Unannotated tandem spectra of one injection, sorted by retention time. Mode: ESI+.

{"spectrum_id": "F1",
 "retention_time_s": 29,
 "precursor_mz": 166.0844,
 "mass": [121.0822, 120.0790, 104.0558, 103.0524, 93.0685, 91.0522, 77.0372],
 "y": [11, 100, 6, 71, 7, 7, 4]}

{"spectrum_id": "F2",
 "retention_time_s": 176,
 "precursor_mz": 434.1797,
 "mass": [304.0892, 303.0840, 285.0728, 215.0668, 207.0655, 193.0467, 181.0465, 179.0325, 173.0588, 165.0518, 153.0509, 152.0408, 151.0373, 147.0401, 139.0368, 123.0419],
 "y": [11, 74, 7, 4, 9, 10, 10, 3, 8, 8, 3, 10, 100, 13, 16, 14]}

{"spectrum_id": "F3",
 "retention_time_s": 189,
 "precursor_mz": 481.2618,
 "mass": [481.2618, 281.1366, 279.1295, 249.1577, 207.1012, 205.0813],
 "y": [100, 3, 4, 3, 5, 11]}

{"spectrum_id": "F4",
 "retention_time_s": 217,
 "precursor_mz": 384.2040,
 "mass": [384.2053, 133.0850, 102.0904],
 "y": [100, 10, 10]}

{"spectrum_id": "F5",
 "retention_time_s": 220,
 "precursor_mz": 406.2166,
 "mass": [406.2171, 404.2184, 403.2012, 391.1993, 177.1136, 161.0608, 89.0561],
 "y": [100, 2, 3, 2, 2, 3, 3]}

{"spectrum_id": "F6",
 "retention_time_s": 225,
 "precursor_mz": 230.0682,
 "mass": [215.0218, 197.0103, 180.0027, 179.0002, 165.9911, 163.0257, 161.9931, 160.9892, 160.1085, 149.0573, 147.9808, 145.0880, 145.0145, 116.9990, 106.0361, 105.0316, 100.9899, 95.0483, 77.0372],
 "y": [11, 37, 5, 72, 7, 5, 5, 100, 4, 30, 13, 12, 10, 10, 7, 90, 6, 4, 11]}

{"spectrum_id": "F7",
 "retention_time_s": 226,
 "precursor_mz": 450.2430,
 "mass": [450.2421, 448.2318, 447.7361, 447.2349, 277.0929, 251.0770, 240.1150, 239.1236, 233.0766, 177.1110, 161.0646, 133.0826, 89.0600],
 "y": [100, 1, 4, 5, 2, 1, 1, 1, 2, 1, 1, 3, 1]}

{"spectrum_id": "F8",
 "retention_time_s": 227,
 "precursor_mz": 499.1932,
 "mass": [499.1933, 349.0316, 322.1053, 321.1046, 289.1414, 287.0134, 267.0536, 233.0741, 225.0830, 221.1137, 192.1001, 185.0779, 169.0475, 153.0533, 152.0392, 151.0369],
 "y": [100, 1, 1, 4, 1, 2, 2, 6, 1, 1, 1, 6, 2, 2, 3, 29]}

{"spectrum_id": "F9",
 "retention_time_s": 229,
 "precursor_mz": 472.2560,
 "mass": [472.2560, 470.2491, 469.7479, 469.2522, 265.1378, 263.1261, 233.0732, 205.0811, 177.1132, 149.0947, 133.0832, 89.0590],
 "y": [100, 1, 3, 4, 2, 2, 2, 1, 1, 1, 1, 1]}

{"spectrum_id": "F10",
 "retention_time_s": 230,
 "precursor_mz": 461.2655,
 "mass": [252.1668, 251.1609, 234.0760, 233.0769, 177.1098, 144.0747, 133.0846, 90.0624, 89.0581],
 "y": [26, 100, 5, 22, 19, 5, 30, 5, 15]}

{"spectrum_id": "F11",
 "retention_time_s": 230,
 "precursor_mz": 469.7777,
 "mass": [468.2541, 467.2618, 467.2188, 467.1774, 261.1111, 233.0742],
 "y": [51, 100, 42, 40, 42, 39]}

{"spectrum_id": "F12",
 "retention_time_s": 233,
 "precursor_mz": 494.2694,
 "mass": [494.2686, 492.2612, 491.2615, 356.0343, 355.0450, 267.1542, 233.0762, 144.0745, 89.0577],
 "y": [100, 2, 2, 1, 2, 1, 1, 1, 1]}

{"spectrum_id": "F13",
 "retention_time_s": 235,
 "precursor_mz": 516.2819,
 "mass": [516.2826, 514.2778, 513.7797, 513.2735, 333.0603, 279.1382, 277.1043, 271.0533, 233.0700, 221.1356, 177.1104, 144.0792, 133.0834, 89.0591],
 "y": [100, 1, 2, 2, 1, 1, 1, 1, 1, 1, 1, 1, 1, 1]}

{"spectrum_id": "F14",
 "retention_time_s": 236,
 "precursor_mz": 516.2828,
 "mass": [516.2822, 513.2742, 277.0993, 211.1638, 135.1184, 133.0829, 102.0661, 89.0575, 62.0659],
 "y": [100, 6, 8, 5, 3, 6, 4, 9, 3]}

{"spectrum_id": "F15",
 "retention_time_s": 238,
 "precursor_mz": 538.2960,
 "mass": [538.2949, 536.2541, 535.7859, 535.2841, 337.1060, 329.0988, 221.1335, 177.1095, 144.0753, 89.0591],
 "y": [100, 1, 1, 2, 1, 1, 1, 1, 1, 1]}

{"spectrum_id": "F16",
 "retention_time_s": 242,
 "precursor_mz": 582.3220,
 "mass": [582.3227, 579.8206, 579.3412, 579.3002, 548.3271, 371.1124, 337.1075, 166.0893, 144.0732],
 "y": [100, 2, 2, 2, 1, 1, 2, 1, 1]}

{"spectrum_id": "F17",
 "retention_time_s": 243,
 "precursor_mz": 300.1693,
 "mass": [300.1688, 252.1678, 234.1585, 231.1286, 230.1270, 229.0758, 215.1038, 207.1675, 206.1627, 181.1328, 168.0744, 160.1098, 145.0852, 144.0787, 139.1089, 119.0828, 114.0641],
 "y": [9, 27, 7, 20, 100, 3, 4, 8, 24, 4, 5, 19, 9, 3, 5, 7, 4]}

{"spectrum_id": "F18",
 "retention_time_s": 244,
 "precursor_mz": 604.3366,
 "mass": [604.3353, 602.3251, 601.8273, 601.3245, 177.1105, 149.0528, 133.0837, 89.0557],
 "y": [100, 1, 2, 2, 1, 1, 1, 2]}

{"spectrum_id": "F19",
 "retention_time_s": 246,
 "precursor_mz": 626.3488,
 "mass": [626.3481, 624.0328, 623.8431, 623.0319, 622.0298, 559.0156, 542.0081, 541.0097, 540.0063, 478.9891],
 "y": [100, 17, 2, 58, 2, 3, 2, 5, 2, 2]}

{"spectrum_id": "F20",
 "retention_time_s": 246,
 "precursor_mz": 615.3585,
 "mass": [612.3335, 611.8163, 221.1407, 178.1112, 177.1105, 166.0881, 144.0746, 133.0837, 89.0579],
 "y": [29, 25, 39, 19, 100, 45, 51, 74, 69]}

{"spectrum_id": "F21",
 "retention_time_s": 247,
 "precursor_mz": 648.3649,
 "mass": [648.3660, 645.3577, 365.1474, 337.1102, 233.0747, 177.1106, 166.0898, 144.0763, 133.0875, 89.0583],
 "y": [100, 2, 1, 2, 1, 1, 1, 1, 1, 1]}

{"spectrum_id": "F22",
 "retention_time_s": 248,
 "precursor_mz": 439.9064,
 "mass": [439.9074, 438.2405, 437.8991, 437.2482, 381.2482, 277.0953, 233.0719, 189.0388, 153.0900, 149.0942, 133.0872, 95.0895, 89.0587],
 "y": [100, 49, 79, 60, 14, 18, 29, 13, 18, 14, 14, 13, 15]}

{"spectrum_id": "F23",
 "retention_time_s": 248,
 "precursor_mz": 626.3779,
 "mass": [624.0363, 623.0370, 622.0323, 559.0222, 541.0122],
 "y": [25, 100, 5, 3, 13]}

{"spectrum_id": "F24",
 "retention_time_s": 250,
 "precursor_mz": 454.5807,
 "mass": [452.9083, 452.2681, 451.2685, 233.0739, 209.1140],
 "y": [100, 74, 54, 82, 44]}

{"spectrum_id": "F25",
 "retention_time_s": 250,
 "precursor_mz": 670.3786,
 "mass": [670.3777, 668.3908, 667.8699, 667.3130, 622.0341, 177.1102, 133.0835],
 "y": [100, 2, 3, 2, 2, 2, 4]}

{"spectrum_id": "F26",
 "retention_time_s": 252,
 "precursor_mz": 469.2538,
 "mass": [469.2520, 467.2633, 262.1241, 193.1355, 177.1117],
 "y": [100, 30, 11, 11, 10]}

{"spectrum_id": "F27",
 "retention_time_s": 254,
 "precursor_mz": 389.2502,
 "mass": [389.2498, 235.0898, 218.0810, 217.0789],
 "y": [100, 8, 8, 90]}

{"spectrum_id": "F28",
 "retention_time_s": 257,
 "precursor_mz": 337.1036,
 "mass": [337.1026, 335.1809, 320.1752],
 "y": [21, 100, 4]}

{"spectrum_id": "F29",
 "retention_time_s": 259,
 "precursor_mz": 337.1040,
 "mass": [337.1033, 335.1815],
 "y": [9, 100]}

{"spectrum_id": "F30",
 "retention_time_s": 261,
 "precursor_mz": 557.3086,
 "mass": [557.3094, 555.6337, 555.3083, 177.1093, 133.0835],
 "y": [100, 11, 12, 9, 5]}

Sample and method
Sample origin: Homo sapiens
Acquired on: maXis
Preparation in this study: Swabs extracted in 90% ethanol; samples injected in 50% MeOH with 1 uM sulfadimethoxine; C18 reversed-phase UHPLC on a Bruker maXis Impact, positive mode MS/MS.
Run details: method: C18 RP-UHPLC, positive, Bruker maXis Impact; material: vaginal swab; treatment: before probiotic supplement; clinical group: pregnant
Dataset: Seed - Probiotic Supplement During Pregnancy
